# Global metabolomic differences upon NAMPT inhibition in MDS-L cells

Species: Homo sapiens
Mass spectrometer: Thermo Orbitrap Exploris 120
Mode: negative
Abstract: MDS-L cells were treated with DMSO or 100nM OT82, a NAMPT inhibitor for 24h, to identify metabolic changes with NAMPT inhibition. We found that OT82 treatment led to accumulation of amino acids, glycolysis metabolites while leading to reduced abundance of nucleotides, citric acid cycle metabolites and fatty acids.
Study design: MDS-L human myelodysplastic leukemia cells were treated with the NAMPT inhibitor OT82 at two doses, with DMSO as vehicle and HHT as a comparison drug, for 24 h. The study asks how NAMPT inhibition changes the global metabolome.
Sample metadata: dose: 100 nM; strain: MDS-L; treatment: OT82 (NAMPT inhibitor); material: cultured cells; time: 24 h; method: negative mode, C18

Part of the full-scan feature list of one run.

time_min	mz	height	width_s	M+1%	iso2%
2.17	393.312	9.9e4	3	-	-
2.17	345.283	9.7e4	10	-	-
2.17	363.185	9.6e4	3	-	-
2.17	431.176	7.8e4	2	-	-
2.17	242.184	7.6e4	5	-	-
2.17	160.038	7.2e4	2	-	-
2.17	75.009	4.9e4	3	-	-
2.18	83.025	2.4e5	3	-	-
2.18	392.317	1.9e5	14	-	-
2.18	281.249	1.2e5	10	-	-
2.18	271.119	9.2e4	5	-	-
2.18	444.198	8.5e4	12	-	-
2.18	405.250	7.0e4	2	-	-
2.18	369.265	5.4e4	3	-	-
2.18	129.092	5.1e4	4	-	-
2.18	277.181	3.6e5	1	-	-
2.18	377.299	3.4e5	6	-	-
2.18	405.304	2.6e5	12	-	-
2.18	427.182	1.7e5	5	-	-
2.18	253.181	1.4e5	2	-	-
2.18	413.166	1.1e5	7	-	-
2.18	423.145	1.0e5	4	-	-
2.18	307.078	8.9e4	2	-	-
2.18	350.237	7.0e4	2	-	-
2.19	194.082	2.3e5	1	-	-
2.19	102.957	1.1e5	2	-	-
2.19	297.171	1.0e5	2	-	-
2.19	702.597	9.3e4	3	-	-
2.19	545.264	8.3e4	17	-	-
2.19	360.193	7.9e4	1	-	-
2.19	94.925	7.4e4	7	-	-
2.19	301.129	5.5e4	2	-	-
2.19	549.290	1.0e5	9	-	-
2.19	73.030	1.0e5	6	-	-
2.19	464.315	6.3e4	2	-	-
2.19	762.508	4.3e4	2	-	-
2.19	520.394	3.1e5	9	-	-
2.19	403.325	2.0e5	13	-	-
2.19	387.294	1.3e5	9	-	-
2.19	243.124	8.1e4	9	-	-
